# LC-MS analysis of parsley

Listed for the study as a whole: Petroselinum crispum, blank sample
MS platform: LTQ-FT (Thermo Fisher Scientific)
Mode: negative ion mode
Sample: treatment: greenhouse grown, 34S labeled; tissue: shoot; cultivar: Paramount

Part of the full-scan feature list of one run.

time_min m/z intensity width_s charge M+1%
85.99 875.4650 2.3e4 25 1 43
86.04 773.4330 5.3e4 31 1 38
86.10 695.4016 3.5e4 28 1 33
86.25 520.2687 3.7e4 43 - -
86.30 515.3231 3.1e4 21 1 22
86.40 674.4044 3.1e4 24 1 29
86.55 681.3856 6.0e4 22 1 35
86.71 483.2734 4.3e4 150 - -
86.71 671.3654 1.7e4 25 1 30
86.76 875.4650 2.1e4 25 1 41
87.24 481.3136 3.5e4 31 - -
87.62 561.3286 2.0e4 21 1 25
88.02 566.3465 6.0e4 31 1 25
88.02 580.3264 2.2e4 25 1 26
88.23 739.3912 2.4e4 22 1 36
89.44 685.3804 8.7e4 28 1 39
89.60 785.4332 2.3e4 69 - -
89.65 459.2757 2.1e4 25 1 22
89.81 762.4565 1.8e4 28 1 37
89.96 566.3463 9.3e4 47 1 27
90.33 743.4872 2.2e4 688 - -
90.43 674.4045 3.4e4 25 1 31
90.43 709.4820 1.9e4 625 - -
90.43 537.3288 1.7e4 22 1 23
90.48 459.2757 1.9e4 25 1 22
91.25 650.4044 3.6e4 25 1 34
91.56 723.4331 2.0e4 22 1 29
92.11 685.3812 3.1e4 27 1 29
92.61 711.3971 6.0e4 21 1 39
92.66 447.2524 4.7e4 186 - -
92.71 927.4973 2.2e4 47 1 47
93.53 831.5038 1.8e4 553 1 42
93.76 872.5309 2.4e4 101 - -
94.19 757.4399 2.6e4 31 1 38
94.23 805.5697 3.0e4 176 - -
94.51 742.5405 5.4e4 369 1 38
94.69 948.4922 2.0e4 11 1 40
95.29 1482.9791 4.3e4 46 1 86
95.29 715.3845 3.7e4 36 1 34
95.34 447.2246 3.2e4 36 - -
95.94 691.4074 4.2e4 22 1 34
96.89 679.4079 3.2e4 34 1 34
97.80 845.4857 2.8e4 20 1 51
98.42 845.4855 2.6e4 20 1 49
98.42 823.4855 1.9e4 23 1 43
99.10 1088.7969 5.6e4 11 1 73
99.10 804.5068 3.1e4 11 1 42
99.45 919.5219 6.9e4 27 1 57
99.50 821.4698 2.5e4 21 1 38
99.55 681.4224 7.5e4 35 1 33
99.64 727.4281 3.1e4 26 1 34
99.98 804.5062 8.5e4 11 1 41
99.98 758.5017 1.8e4 11 1 38
100.11 919.5221 6.7e4 19 1 51
100.11 739.4286 2.2e4 16 1 39
100.16 775.4648 1.9e4 16 1 38
100.20 811.4409 2.4e4 13 1 44
100.29 340.2413 2.8e4 15 1 21
100.29 828.5766 2.5e4 98 - -
100.29 886.5226 1.7e4 77 1 46
100.33 805.5820 2.3e4 124 1 28
100.37 997.5755 3.8e4 20 1 45
100.37 819.5509 1.7e4 38 1 36
100.42 792.5326 4.0e4 79 1 43
100.50 804.5808 2.5e4 123 - -
100.62 847.5071 1.9e4 40 1 48
100.67 743.4150 6.0e4 23 1 36
100.80 677.4069 2.0e4 33 1 44
100.97 755.4152 1.8e4 18 1 40
101.01 893.5123 4.1e4 40 1 43
101.13 271.2283 2.1e4 18 1 17
101.48 891.6061 2.0e4 49 1 55
101.56 821.4698 6.2e4 13 1 41
101.61 761.4854 4.5e4 13 1 42
101.61 797.4624 3.3e4 13 1 43
101.73 519.3372 2.7e4 220 1 27
101.95 917.6220 3.0e4 57 - -
101.95 851.5178 2.0e4 26 1 42
101.99 823.4860 2.5e4 13 1 47
102.08 1115.6022 3.9e4 23 1 58
102.08 953.5984 2.8e4 47 1 62
102.25 430.9742 2.3e4 73 - -
102.30 759.4697 8.1e4 13 1 45
102.34 795.4468 2.8e4 13 1 42
102.38 725.4642 4.0e4 26 1 46
102.60 849.5016 7.8e4 21 1 37
102.65 742.5073 1.9e4 99 1 39
102.73 709.4539 6.7e4 18 1 34
102.73 605.2416 2.2e4 16 1 33
102.78 847.5016 6.5e4 26 1 45
102.82 755.4593 6.6e4 24 1 39
103.00 767.4598 3.9e4 16 1 37
103.04 687.5788 6.7e4 132 1 36
103.08 411.3486 1.7e4 21 1 29
103.21 849.5017 3.0e4 21 1 48
103.21 677.5505 2.3e4 120 1 38
103.26 901.5128 1.9e4 24 1 52
103.30 989.8360 2.1e4 121 1 68
103.52 453.2717 2.8e4 206 1 20
103.61 809.5066 4.3e4 13 1 40
103.61 727.4795 2.7e4 24 - -
103.65 407.2660 4.4e4 178 - -
103.70 954.8616 2.2e4 116 - -
103.83 807.4914 2.7e4 35 1 44
103.83 811.5583 2.4e4 42 1 43
103.96 645.4170 3.9e4 13 1 29
103.96 707.4174 2.9e4 19 1 40
104.01 661.4116 5.3e4 21 1 36
104.01 945.6257 2.5e4 13 2 140
104.10 953.8589 3.2e4 113 - -
104.18 835.5224 9.0e4 16 1 44
104.32 944.5230 3.9e4 29 1 48
104.32 953.5127 1.7e4 29 1 64
104.45 943.5193 7.8e4 29 - -
104.45 970.5380 4.8e4 26 1 57
104.49 1037.5097 3.0e4 34 1 49
104.54 1021.5354 4.8e4 32 1 44
104.89 481.4269 8.5e4 24 1 30
104.89 833.5070 5.1e4 13 1 42
104.89 787.5011 2.7e4 13 1 48
105.12 703.0607 6.0e4 8 1 33
105.12 802.9852 4.5e4 10 1 28
105.15 190.9286 4.6e4 13 1 3
105.15 334.8637 3.5e4 13 1 7
105.15 774.6491 3.0e4 13 1 25
105.15 626.7242 2.6e4 13 1 38
105.15 480.7943 2.0e4 13 1 38
105.23 1365.9765 4.6e4 15 1 30
105.23 1465.9687 3.7e4 15 1 30
105.23 1382.9673 2.0e4 12 1 31
105.23 1482.9592 1.9e4 13 1 27
